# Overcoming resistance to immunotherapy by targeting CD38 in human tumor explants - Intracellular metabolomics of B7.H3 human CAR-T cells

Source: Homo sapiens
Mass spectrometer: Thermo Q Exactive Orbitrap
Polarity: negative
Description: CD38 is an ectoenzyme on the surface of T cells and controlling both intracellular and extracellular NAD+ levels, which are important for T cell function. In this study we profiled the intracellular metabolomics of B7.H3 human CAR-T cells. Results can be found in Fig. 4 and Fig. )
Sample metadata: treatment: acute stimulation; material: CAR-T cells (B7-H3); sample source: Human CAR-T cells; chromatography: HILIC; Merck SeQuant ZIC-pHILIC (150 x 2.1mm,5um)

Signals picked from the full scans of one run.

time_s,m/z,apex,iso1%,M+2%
665,535.036,1.6e5,-,-
665,257.924,1.5e5,-,-
666,392.015,1.2e6,-,-
666,406.031,6.2e5,-,-
666,365.016,2.4e5,-,-
666,326.973,2.1e5,-,-
666,183.041,2.1e5,-,-
666,245.125,1.8e5,-,-
666,401.016,1.5e5,-,-
667,88.988,9.4e5,-,-
667,402.994,8.2e5,11,-
667,390.954,2.8e5,-,-
667,171.139,2.6e5,-,-
667,118.014,2.2e5,-,-
667,87.045,1.5e5,-,-
670,157.011,1.4e6,-,-
670,306.051,4.4e5,-,-
670,445.004,4.4e5,-,-
670,161.026,4.3e5,-,-
670,474.974,3.0e5,-,-
670,735.988,2.2e5,-,-
670,244.970,2.2e5,-,-
670,116.959,2.1e5,-,-
670,125.899,2.0e5,-,-
670,500.999,2.0e5,-,-
670,422.791,1.9e5,-,-
670,233.010,1.7e5,-,-
671,279.052,1.3e6,15,-
671,105.757,4.6e5,-,-
671,378.036,4.2e5,-,-
671,457.994,2.7e5,-,-
671,534.968,2.6e5,-,-
671,72.993,2.6e5,-,-
671,89.006,2.1e5,-,-
671,423.252,1.9e5,-,-
671,422.784,1.7e5,-,-
672,88.988,1.0e6,-,-
672,309.991,9.8e5,-,-
672,278.056,4.8e5,-,-
672,667.023,2.4e5,-,-
